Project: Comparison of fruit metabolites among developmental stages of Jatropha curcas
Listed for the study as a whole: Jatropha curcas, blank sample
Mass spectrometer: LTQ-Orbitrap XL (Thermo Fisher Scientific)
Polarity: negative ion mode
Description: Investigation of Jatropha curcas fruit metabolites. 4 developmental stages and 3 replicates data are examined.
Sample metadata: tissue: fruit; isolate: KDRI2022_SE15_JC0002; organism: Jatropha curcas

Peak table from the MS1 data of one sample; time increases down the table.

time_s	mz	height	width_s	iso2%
2252	349.105	8.6e5	541	-
2252	699.216	1.1e5	76	-
2252	835.353	1.1e5	14	-
2252	535.266	1.0e5	24	-
2257	540.329	5.7e5	33	-
2257	566.344	3.3e5	33	-
2259	209.055	1.1e5	35	-
2262	325.201	3.4e5	11	-
2264	465.224	6.6e5	14	-
2267	876.327	4.1e5	539	-
2271	660.396	2.8e5	211	-
2271	528.164	2.5e5	192	-
2271	447.258	1.3e5	10	-
2273	570.067	6.1e5	537	-
2273	277.216	3.9e5	12	-
2273	823.370	3.4e5	10	-
2273	949.529	3.3e5	9	17
2273	1049.287	2.7e5	206	-
2273	1304.586	1.6e5	10	21
2273	694.230	1.3e5	10	-
2273	439.934	9.9e4	26	-
2273	654.324	9.6e4	12	-
2274	399.024	1.4e5	65	-
2276	1322.648	1.3e5	120	-
2278	659.392	6.6e5	537	-
2278	447.214	4.1e5	18	-
2278	293.211	2.6e5	14	-
2280	431.264	3.5e5	11	-
2280	385.258	2.5e5	11	-
2280	421.235	2.0e5	9	-
2280	380.975	1.7e5	16	-
2280	660.330	9.7e4	14	-
2281	444.971	2.0e5	16	-
2281	597.196	1.2e5	12	-
2281	428.228	1.1e5	12	-
2283	401.209	5.0e5	11	37
2283	714.340	3.4e5	11	-
2283	585.201	3.1e5	11	68
2283	593.271	1.1e5	9	-
2287	1135.654	1.0e5	118	-
2289	341.232	1.1e5	14	-
2290	152.996	1.6e5	14	-
2292	431.219	3.1e5	14	-
2301	463.232	3.9e5	11	65
2301	310.210	3.6e5	25	-
2303	416.088	1.1e5	55	-
2304	101.024	3.6e5	9	-
2304	794.343	1.4e5	23	-
2304	658.315	1.3e5	11	-
2310	101.024	3.5e5	220	-
2313	1026.481	2.1e5	12	-
2313	411.238	1.6e5	12	-
2313	447.214	1.2e5	16	-
2317	277.216	2.4e5	28	-
2317	677.374	1.3e5	11	-
2317	713.349	1.2e5	11	-
2317	897.342	1.2e5	9	-
2319	384.078	1.4e5	162	-
2322	307.191	2.2e5	10	-
2324	463.232	3.2e5	16	-
2324	325.201	2.4e5	16	-
2326	1146.687	5.2e5	534	-
2326	427.232	1.1e5	14	-
2331	239.128	1.1e5	11	-
2333	655.237	1.2e5	12	-
2333	431.263	1.1e5	12	-
2333	699.205	1.1e5	114	-
2336	481.255	4.0e5	28	-
2336	443.206	3.1e5	12	-
2338	339.199	3.2e5	72	-
2338	403.224	3.0e5	11	24
2338	716.356	2.6e5	12	-
2338	587.216	1.7e5	11	92
2340	307.191	1.5e5	11	-
2341	325.201	3.5e5	14	-
2343	1320.650	1.7e5	192	-
2343	311.185	1.1e5	11	-
2345	951.072	1.1e5	46	-
2347	293.175	1.4e5	12	-
2350	568.070	9.8e5	537	-
2350	440.927	7.7e5	350	44
2350	394.107	6.2e5	202	-
2350	438.930	5.7e5	336	-
2350	833.356	1.6e5	174	-
2352	518.251	2.9e5	12	-
2354	531.190	5.1e5	12	61
2354	347.199	3.7e5	12	26
2354	491.285	9.9e4	14	-
2355	463.232	9.9e5	14	5
2355	660.330	8.1e5	12	-
2355	623.451	3.6e5	9	-
2355	357.227	3.1e5	14	-
2355	374.217	1.3e5	12	-
2355	313.237	1.1e5	10	-
2357	293.211	1.1e5	12	-
2361	593.271	9.5e5	38	-
2361	723.378	7.8e5	11	9
2361	1026.483	1.0e5	10	-
2369	594.274	2.5e5	38	-
2369	647.326	1.1e5	10	-
